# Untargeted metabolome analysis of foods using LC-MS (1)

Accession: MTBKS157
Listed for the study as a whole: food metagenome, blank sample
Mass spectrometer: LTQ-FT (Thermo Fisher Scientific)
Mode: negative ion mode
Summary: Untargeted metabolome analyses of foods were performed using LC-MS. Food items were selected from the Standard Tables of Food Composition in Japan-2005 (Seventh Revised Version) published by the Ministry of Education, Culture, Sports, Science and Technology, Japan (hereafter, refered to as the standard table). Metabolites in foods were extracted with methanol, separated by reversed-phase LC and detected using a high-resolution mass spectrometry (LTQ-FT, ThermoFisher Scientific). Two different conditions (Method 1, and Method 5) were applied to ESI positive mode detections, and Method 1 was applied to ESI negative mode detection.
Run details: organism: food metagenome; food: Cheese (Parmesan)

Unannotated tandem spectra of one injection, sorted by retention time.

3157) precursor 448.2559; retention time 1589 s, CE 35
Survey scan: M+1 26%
186.110 (100), 288.274 (60), 145.057 (30), 202.186 (27), 430.355 (19), 404.259 (18), 258.125 (12), 302.133 (11), 262.302 (10), 332.301 (7), 245.180 (7), 349.368 (6), 283.095 (5), 152.979 (5), 157.958 (5), 156.003 (4), 257.187 (3), 229.197 (3)

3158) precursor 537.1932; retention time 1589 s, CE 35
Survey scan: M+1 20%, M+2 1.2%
436.203 (100), 437.270 (34), 373.202 (7), 418.132 (3), 376.238 (3), 419.242 (2), 344.884 (1), 519.183 (1), 334.042 (1)

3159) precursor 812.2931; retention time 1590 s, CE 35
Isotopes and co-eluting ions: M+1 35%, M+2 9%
537.114 (100), 722.137 (49), 436.263 (49), 662.391 (4), 418.127 (3), 495.167 (2), 788.714 (2), 376.198 (1), 316.051 (1), 394.028 (1)

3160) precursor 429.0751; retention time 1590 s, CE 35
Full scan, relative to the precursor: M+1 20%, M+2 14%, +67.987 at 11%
383.195 (100), 385.163 (23), 263.964 (10), 401.006 (8), 384.264 (3), 400.041 (2), 220.016 (1)

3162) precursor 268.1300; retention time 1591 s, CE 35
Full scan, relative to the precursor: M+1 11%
250.168 (100), 188.107 (83), 207.102 (57), 224.202 (56), 153.995 (43), 110.018 (19), 179.144 (15), 170.025 (15), 131.064 (11), 206.049 (6), 164.074 (5), 129.969 (3), 136.959 (3), 138.031 (2), 182.137 (2), 222.146 (2), 232.109 (2), 92.968 (2)

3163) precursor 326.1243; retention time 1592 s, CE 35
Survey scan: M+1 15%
278.177 (100), 236.131 (43), 164.076 (23), 282.086 (15), 266.034 (14), 208.109 (10), 248.032 (8), 308.089 (5), 160.903 (5), 145.992 (5), 209.124 (4), 206.119 (3), 253.840 (3), 268.248 (3), 100.892 (3), 290.058 (3), 218.237 (2), 147.137 (2)

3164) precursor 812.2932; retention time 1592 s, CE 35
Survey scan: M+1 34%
537.188 (100), 722.078 (42), 436.262 (41), 662.363 (8), 418.317 (3), 495.178 (3), 394.249 (2), 768.596 (2), 376.214 (1), 647.013 (1), 666.193 (1)

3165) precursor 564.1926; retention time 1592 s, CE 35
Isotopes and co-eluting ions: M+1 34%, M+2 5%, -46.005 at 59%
518.156 (100), 399.168 (19), 353.292 (10), 519.216 (2)

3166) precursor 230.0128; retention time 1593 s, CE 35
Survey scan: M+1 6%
186.002 (100), 141.937 (76), 113.997 (4), 96.010 (3), 107.987 (2)

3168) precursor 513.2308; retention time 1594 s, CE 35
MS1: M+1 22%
384.257 (100), 366.218 (13), 327.270 (10), 300.143 (5), 495.258 (4), 367.321 (4), 496.388 (3), 469.265 (2)

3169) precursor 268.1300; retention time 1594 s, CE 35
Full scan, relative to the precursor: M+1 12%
250.117 (100), 188.089 (84), 224.133 (66), 207.110 (54), 154.008 (52), 109.935 (18), 170.174 (16), 179.100 (14), 131.058 (11), 206.017 (6), 130.080 (5), 232.093 (4), 164.050 (4), 222.062 (3), 138.058 (2), 92.900 (2), 182.179 (2), 137.002 (1)

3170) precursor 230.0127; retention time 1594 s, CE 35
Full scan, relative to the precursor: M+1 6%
185.958 (100), 142.011 (71), 113.917 (4), 95.996 (2), 108.017 (1)

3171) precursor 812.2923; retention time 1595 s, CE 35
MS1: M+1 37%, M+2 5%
537.212 (100), 436.226 (54), 722.139 (43), 662.281 (7), 394.269 (3), 316.102 (3), 418.094 (2), 495.279 (2), 376.271 (2)

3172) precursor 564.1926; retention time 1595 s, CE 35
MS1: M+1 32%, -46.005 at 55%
518.155 (100), 399.203 (20), 353.227 (8), 397.976 (2)

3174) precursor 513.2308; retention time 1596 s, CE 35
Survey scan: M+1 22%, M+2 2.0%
384.231 (100), 366.215 (15), 327.278 (8), 495.242 (5), 300.214 (4), 496.320 (4), 367.254 (4), 469.291 (1)

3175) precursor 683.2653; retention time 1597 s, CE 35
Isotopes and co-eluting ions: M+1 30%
518.143 (100), 353.171 (26), 639.818 (2)

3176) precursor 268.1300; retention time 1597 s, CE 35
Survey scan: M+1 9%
250.091 (100), 188.105 (87), 224.130 (59), 207.150 (56), 154.015 (46), 109.972 (18), 179.031 (15), 170.032 (15), 131.048 (10), 164.042 (4), 206.072 (4), 138.001 (3), 130.105 (2), 232.114 (2), 182.017 (2), 222.156 (2), 225.184 (2), 92.999 (2)

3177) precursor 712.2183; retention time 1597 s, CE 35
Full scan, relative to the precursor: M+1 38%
547.028 (100), 502.829 (25), 384.255 (15), 546.327 (6), 693.327 (2), 582.327 (2), 382.423 (1)

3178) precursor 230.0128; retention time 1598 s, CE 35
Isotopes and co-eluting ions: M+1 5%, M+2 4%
185.940 (100), 142.018 (75), 113.919 (5), 108.099 (2), 95.937 (2)

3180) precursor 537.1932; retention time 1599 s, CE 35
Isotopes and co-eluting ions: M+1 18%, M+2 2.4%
436.159 (100), 418.134 (4), 376.233 (3), 519.250 (2), 345.007 (1), 334.120 (1)

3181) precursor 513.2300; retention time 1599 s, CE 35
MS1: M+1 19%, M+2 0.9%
384.219 (100), 366.240 (15), 327.154 (11), 495.231 (5), 300.141 (5), 496.296 (5), 367.321 (3), 469.398 (2), 350.249 (2), 467.106 (1)

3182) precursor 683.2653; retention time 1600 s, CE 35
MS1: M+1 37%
518.206 (100), 353.173 (38)

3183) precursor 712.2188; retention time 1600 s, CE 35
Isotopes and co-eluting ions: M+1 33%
546.969 (100), 502.887 (30), 384.219 (27), 582.338 (4)

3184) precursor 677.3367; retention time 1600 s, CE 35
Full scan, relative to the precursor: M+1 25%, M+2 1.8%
659.352 (100), 321.209 (63), 660.415 (54), 412.335 (39), 523.354 (27), 281.287 (26), 532.479 (21), 277.181 (19), 540.316 (18), 396.311 (17), 549.469 (16), 394.292 (15), 633.670 (13), 615.372 (11), 242.131 (11), 452.437 (9), 224.164 (8), 303.121 (8)

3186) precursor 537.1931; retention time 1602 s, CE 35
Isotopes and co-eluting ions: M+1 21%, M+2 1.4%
436.194 (100), 418.238 (4), 376.269 (3), 345.018 (2), 519.358 (1), 334.082 (1), 316.269 (1)

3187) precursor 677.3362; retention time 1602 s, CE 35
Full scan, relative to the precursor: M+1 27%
659.392 (100), 321.166 (51), 412.299 (35), 660.355 (29), 277.194 (26), 281.296 (14), 523.393 (14), 540.415 (13), 633.628 (12), 616.440 (12), 532.378 (11), 531.575 (11), 266.234 (11), 615.667 (11), 394.188 (9), 396.325 (9), 303.259 (9), 548.465 (8)

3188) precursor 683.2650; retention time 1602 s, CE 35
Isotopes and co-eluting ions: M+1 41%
518.113 (100), 353.255 (48), 665.405 (2), 621.282 (1)

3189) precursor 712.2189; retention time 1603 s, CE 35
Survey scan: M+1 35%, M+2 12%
547.057 (100), 503.018 (33), 384.080 (20), 583.277 (2), 582.370 (1), 467.373 (1), 676.750 (1), 639.661 (1), 666.139 (1), 694.611 (1)

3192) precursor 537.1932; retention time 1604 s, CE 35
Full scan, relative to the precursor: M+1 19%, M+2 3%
436.180 (100), 418.149 (4), 376.207 (3), 519.173 (1), 345.025 (1)

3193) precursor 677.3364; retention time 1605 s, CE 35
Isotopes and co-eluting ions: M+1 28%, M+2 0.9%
659.413 (100), 321.167 (52), 412.378 (34), 660.486 (28), 277.232 (28), 523.435 (21), 281.289 (19), 394.309 (13), 531.568 (11), 540.496 (11), 434.470 (10), 532.420 (10), 461.366 (10), 549.478 (9), 260.082 (9), 242.203 (8), 303.211 (7), 452.275 (7)

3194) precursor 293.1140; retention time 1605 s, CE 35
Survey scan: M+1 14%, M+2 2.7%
275.186 (100), 164.065 (15), 128.011 (9), 249.219 (7), 225.087 (2), 146.834 (2), 247.123 (1)

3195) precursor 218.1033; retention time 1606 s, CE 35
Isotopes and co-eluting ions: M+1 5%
87.924 (100), 187.073 (33), 188.113 (24), 146.035 (15), 200.129 (10), 128.046 (4), 174.003 (4), 183.974 (3), 190.131 (2), 139.934 (2), 172.132 (1), 89.033 (1)

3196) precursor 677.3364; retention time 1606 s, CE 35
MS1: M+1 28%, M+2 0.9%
659.447 (100), 660.393 (93), 321.172 (68), 277.244 (47), 412.286 (44), 661.549 (29), 523.183 (23), 513.104 (22), 549.387 (19), 396.429 (17), 281.247 (17), 303.083 (14), 322.279 (13), 263.050 (12), 540.430 (12), 531.548 (10), 548.406 (10), 533.416 (10)

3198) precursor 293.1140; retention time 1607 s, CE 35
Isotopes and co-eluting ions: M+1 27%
275.180 (100), 164.069 (16), 127.976 (8), 249.193 (7), 247.040 (2), 225.141 (1), 147.012 (1)

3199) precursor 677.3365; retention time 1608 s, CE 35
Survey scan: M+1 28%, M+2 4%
660.402 (100), 659.438 (95), 321.110 (52), 277.113 (40), 412.374 (28), 523.315 (26), 303.334 (25), 281.144 (23), 661.458 (16), 241.972 (15), 540.395 (15), 549.330 (14), 413.418 (13), 264.112 (12), 322.207 (12), 532.237 (12), 278.235 (12), 396.445 (11)

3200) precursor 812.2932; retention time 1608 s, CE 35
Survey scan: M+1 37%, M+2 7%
537.105 (100), 722.097 (57), 436.160 (41), 538.197 (32), 723.281 (27), 437.281 (14), 418.190 (4), 663.509 (3), 376.198 (2), 767.058 (2), 666.860 (2), 495.325 (2), 429.259 (1), 548.435 (1), 795.470 (1), 681.889 (1), 334.068 (1), 394.164 (1)

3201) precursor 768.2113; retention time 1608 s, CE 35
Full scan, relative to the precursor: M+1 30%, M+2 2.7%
230.090 (100), 722.019 (59), 565.666 (29), 684.053 (28), 471.277 (24), 537.258 (23), 549.297 (18), 706.328 (18), 534.305 (17), 678.355 (17), 586.188 (10), 601.180 (9), 540.339 (8), 633.286 (8), 535.310 (7), 542.127 (7), 603.879 (7), 749.853 (6)

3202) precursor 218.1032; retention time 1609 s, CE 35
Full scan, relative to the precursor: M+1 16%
87.946 (100), 188.149 (26), 187.110 (18), 200.101 (11), 146.100 (9), 127.944 (6), 174.069 (4), 172.110 (2), 99.891 (2), 88.988 (1), 140.008 (1), 183.932 (1), 190.062 (1), 70.917 (1)

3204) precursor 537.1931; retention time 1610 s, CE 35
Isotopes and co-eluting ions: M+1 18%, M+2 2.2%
436.200 (100), 437.249 (63), 418.155 (3), 373.248 (3), 419.195 (3), 519.159 (2), 377.213 (2), 376.203 (2), 520.274 (2), 345.067 (1)

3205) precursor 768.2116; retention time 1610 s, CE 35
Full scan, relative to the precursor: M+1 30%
230.040 (100), 536.921 (27), 705.547 (25), 616.013 (18), 436.161 (18), 537.717 (17), 621.959 (16), 549.240 (16), 746.500 (16), 637.379 (13), 639.463 (11), 750.151 (10), 721.669 (10), 724.395 (9), 678.264 (8), 504.445 (8), 732.277 (7), 400.419 (7)

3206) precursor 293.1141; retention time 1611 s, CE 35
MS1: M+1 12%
275.137 (100), 164.023 (15), 127.990 (11), 249.127 (8), 247.046 (2), 225.188 (2), 156.007 (1)

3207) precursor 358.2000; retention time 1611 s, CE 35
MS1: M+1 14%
229.198 (100), 340.136 (59), 128.045 (43), 209.152 (39), 314.280 (25), 313.388 (9), 145.093 (7), 130.045 (6), 146.029 (6), 211.071 (6), 116.043 (5), 296.107 (5), 240.207 (5), 241.079 (3), 280.271 (2), 315.031 (2), 340.947 (1), 212.141 (1)

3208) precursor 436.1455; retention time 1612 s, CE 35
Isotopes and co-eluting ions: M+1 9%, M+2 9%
376.144 (100), 418.096 (69), 316.142 (43), 271.066 (16), 390.246 (3), 392.159 (3), 320.998 (2), 340.148 (2), 228.979 (1), 400.074 (1), 393.331 (1), 346.277 (1)

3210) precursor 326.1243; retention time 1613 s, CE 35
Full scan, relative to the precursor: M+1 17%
278.135 (100), 236.116 (49), 164.021 (29), 282.098 (19), 208.136 (14), 266.002 (13), 209.083 (11), 308.107 (10), 254.016 (6), 248.169 (5), 147.110 (4), 280.155 (4), 145.989 (3), 165.137 (3), 206.197 (3), 161.078 (3), 218.094 (2), 100.867 (2)

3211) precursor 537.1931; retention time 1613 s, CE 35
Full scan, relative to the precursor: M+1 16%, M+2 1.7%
436.215 (100), 437.200 (79), 418.151 (4), 419.047 (3), 373.081 (3), 376.370 (2), 377.270 (2), 519.268 (2), 520.163 (2), 345.266 (1), 316.137 (1), 334.012 (1)

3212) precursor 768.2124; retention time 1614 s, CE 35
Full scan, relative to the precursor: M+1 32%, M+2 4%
229.993 (100), 537.244 (19), 729.373 (13), 421.242 (10), 721.942 (10), 685.219 (9), 689.819 (7), 678.075 (7), 648.611 (7), 558.395 (4), 436.249 (4), 509.956 (4), 450.131 (4), 669.283 (4), 361.380 (4), 377.286 (3), 478.042 (3), 603.150 (3)

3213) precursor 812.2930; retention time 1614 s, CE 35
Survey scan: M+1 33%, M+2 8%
537.155 (100), 722.153 (53), 538.128 (34), 436.199 (33), 723.195 (21), 437.193 (14), 376.233 (4), 662.393 (3), 495.057 (3), 418.197 (2), 663.378 (2), 377.235 (2), 796.449 (1), 794.731 (1), 519.413 (1), 317.301 (1)

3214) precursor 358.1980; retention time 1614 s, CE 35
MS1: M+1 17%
229.117 (100), 127.886 (40), 340.069 (29), 209.137 (26), 314.389 (21), 240.228 (9), 146.028 (6), 130.046 (6), 116.033 (4), 211.132 (2), 241.264 (2), 271.004 (2), 296.242 (1), 324.147 (1), 127.032 (1)

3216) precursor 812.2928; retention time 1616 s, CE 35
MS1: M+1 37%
537.151 (100), 436.178 (49), 722.221 (43), 662.356 (4), 376.322 (3), 495.190 (3), 418.162 (2), 394.383 (1)

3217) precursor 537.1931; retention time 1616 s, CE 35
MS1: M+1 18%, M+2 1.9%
436.190 (100), 437.181 (40), 418.124 (3), 419.285 (2), 376.323 (2), 519.180 (1), 377.356 (1)

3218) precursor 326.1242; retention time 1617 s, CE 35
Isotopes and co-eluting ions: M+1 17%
278.209 (100), 236.074 (32), 266.093 (20), 282.227 (17), 164.075 (9), 209.261 (7), 248.077 (7), 308.231 (5), 146.912 (4), 219.215 (4), 264.029 (3), 146.175 (3), 268.214 (3), 100.932 (2), 260.153 (2), 229.780 (1)

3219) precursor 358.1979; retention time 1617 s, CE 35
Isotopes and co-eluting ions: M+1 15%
229.143 (100), 127.946 (51), 209.119 (44), 340.201 (24), 314.388 (23), 130.022 (7), 313.687 (5), 145.963 (4), 240.113 (4), 116.057 (2), 296.356 (2), 210.857 (1), 184.992 (1), 259.252 (1), 312.020 (1), 230.040 (1), 145.023 (1)

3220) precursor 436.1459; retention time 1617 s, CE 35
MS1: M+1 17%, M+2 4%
376.230 (100), 418.239 (53), 316.212 (48), 271.152 (7), 184.223 (2), 346.137 (1), 392.134 (1)

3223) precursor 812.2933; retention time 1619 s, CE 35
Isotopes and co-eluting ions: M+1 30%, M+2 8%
537.201 (100), 436.267 (44), 722.163 (43), 662.374 (4), 495.077 (3), 376.237 (2), 418.197 (2), 394.279 (1), 795.204 (1)

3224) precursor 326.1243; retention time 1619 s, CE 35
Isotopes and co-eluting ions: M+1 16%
278.117 (100), 236.046 (45), 208.130 (29), 164.090 (27), 282.126 (21), 266.083 (12), 209.180 (12), 308.138 (10), 147.063 (10), 146.050 (9), 248.179 (8), 101.001 (5), 254.075 (5), 206.011 (4), 218.065 (4), 268.118 (4), 280.127 (4), 290.279 (2)

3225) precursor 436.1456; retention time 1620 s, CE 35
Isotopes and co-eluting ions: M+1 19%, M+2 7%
376.145 (100), 418.193 (58), 316.161 (41), 271.211 (3), 390.183 (1), 218.014 (1)

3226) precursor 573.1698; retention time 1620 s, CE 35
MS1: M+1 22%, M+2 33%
537.201 (100), 527.313 (2), 407.958 (1), 447.151 (1)

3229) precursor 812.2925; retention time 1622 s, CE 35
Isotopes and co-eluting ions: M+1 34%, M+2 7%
537.219 (100), 722.216 (46), 436.194 (40), 662.335 (4), 376.062 (4), 495.125 (2), 418.052 (1), 394.034 (1)

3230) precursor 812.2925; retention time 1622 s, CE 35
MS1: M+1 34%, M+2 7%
537.142 (100), 722.180 (46), 436.178 (32), 538.223 (23), 723.178 (13), 437.151 (7), 662.373 (3), 376.216 (2), 316.076 (1), 495.170 (1)

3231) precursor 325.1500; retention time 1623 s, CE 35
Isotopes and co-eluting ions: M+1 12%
208.029 (100), 145.973 (38), 218.176 (24), 163.803 (8), 164.989 (7), 127.989 (6), 253.232 (4), 307.205 (4), 281.110 (4), 209.159 (3), 279.098 (3), 187.003 (3), 136.915 (2), 174.083 (1), 144.117 (1), 192.023 (1), 116.019 (1)

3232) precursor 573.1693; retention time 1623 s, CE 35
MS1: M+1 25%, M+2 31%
537.140 (100), 554.633 (1), 441.937 (1), 409.341 (1)

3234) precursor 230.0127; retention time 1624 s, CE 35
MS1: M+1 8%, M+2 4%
185.990 (100), 141.970 (76), 113.974 (4), 108.041 (2), 95.926 (1)

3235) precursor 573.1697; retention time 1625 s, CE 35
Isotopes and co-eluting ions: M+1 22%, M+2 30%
537.144 (100), 555.120 (3), 385.058 (1)

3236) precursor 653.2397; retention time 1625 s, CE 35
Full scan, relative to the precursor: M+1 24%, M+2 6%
402.256 (100), 607.317 (97), 595.364 (86), 488.264 (67), 537.378 (45), 304.058 (40), 615.425 (35), 552.493 (31), 247.991 (30), 591.456 (29), 634.392 (25), 385.231 (25), 563.295 (22), 466.419 (22), 551.413 (20), 557.130 (20), 616.664 (17), 325.958 (16)

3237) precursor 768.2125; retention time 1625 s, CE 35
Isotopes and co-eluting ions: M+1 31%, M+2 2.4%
230.001 (100), 750.386 (32), 231.190 (27), 538.065 (26), 565.433 (14), 366.099 (14), 511.286 (13), 229.163 (11), 419.491 (10), 751.194 (9), 358.350 (8), 526.323 (7), 679.043 (7), 723.084 (7), 724.669 (7), 241.065 (5), 515.726 (5), 348.180 (4)

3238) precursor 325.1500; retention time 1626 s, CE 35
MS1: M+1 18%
208.092 (100), 146.059 (57), 218.154 (36), 163.804 (9), 164.993 (7), 307.084 (6), 281.191 (6), 253.223 (6), 187.130 (4), 115.976 (4), 227.140 (3), 235.241 (3), 143.949 (3), 209.196 (3), 128.045 (2), 153.994 (2), 118.951 (2), 257.193 (1)

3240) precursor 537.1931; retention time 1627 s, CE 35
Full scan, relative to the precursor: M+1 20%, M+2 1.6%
436.195 (100), 418.201 (4), 376.312 (3), 334.214 (1)

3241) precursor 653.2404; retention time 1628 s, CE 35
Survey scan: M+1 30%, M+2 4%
537.318 (100), 552.406 (41), 616.994 (21), 606.818 (21), 637.692 (13), 326.347 (12), 634.380 (12), 635.411 (8), 327.022 (7), 336.392 (6), 446.252 (6), 436.395 (6), 455.919 (6), 407.066 (5), 462.129 (5), 378.375 (5), 570.599 (4), 333.277 (3)

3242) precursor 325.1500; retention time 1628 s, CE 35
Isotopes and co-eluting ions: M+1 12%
208.057 (100), 146.052 (47), 218.095 (22), 116.030 (6), 253.064 (5), 144.099 (5), 163.988 (4), 281.210 (4), 306.998 (4), 187.123 (4), 165.027 (3), 127.981 (3), 209.149 (3), 190.055 (3), 263.272 (2), 235.053 (2), 174.078 (2), 154.147 (2)

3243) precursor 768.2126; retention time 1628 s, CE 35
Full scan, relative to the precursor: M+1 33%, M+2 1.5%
230.196 (100), 231.217 (29), 528.624 (17), 604.184 (16), 723.263 (15), 637.415 (14), 750.763 (13), 511.076 (12), 623.575 (9), 595.433 (7), 472.140 (6), 537.362 (6), 724.045 (6), 526.503 (6), 358.336 (5), 441.480 (4), 726.285 (4), 487.287 (4)

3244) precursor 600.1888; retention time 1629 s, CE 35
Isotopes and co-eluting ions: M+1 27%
537.164 (100), 581.178 (6), 582.316 (4), 563.370 (4), 564.172 (4), 436.269 (3), 510.362 (2), 538.420 (1), 308.321 (1), 382.443 (1), 435.121 (1)

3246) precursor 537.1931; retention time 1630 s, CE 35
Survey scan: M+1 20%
436.190 (100), 418.153 (4), 376.240 (2), 519.128 (1), 334.094 (1)

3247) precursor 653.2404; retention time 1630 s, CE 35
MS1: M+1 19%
537.189 (100), 607.478 (29), 552.282 (18), 563.440 (10), 378.731 (8), 407.079 (8), 363.312 (7), 486.257 (7), 412.374 (6), 436.207 (6), 593.020 (5), 443.242 (4), 635.544 (4), 545.522 (4), 395.129 (4), 636.266 (4), 430.161 (4), 188.824 (4)

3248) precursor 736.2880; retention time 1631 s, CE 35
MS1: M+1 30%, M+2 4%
288.109 (100), 718.185 (2), 269.916 (2), 690.370 (2), 411.381 (1), 700.213 (1), 635.461 (1), 560.052 (1)
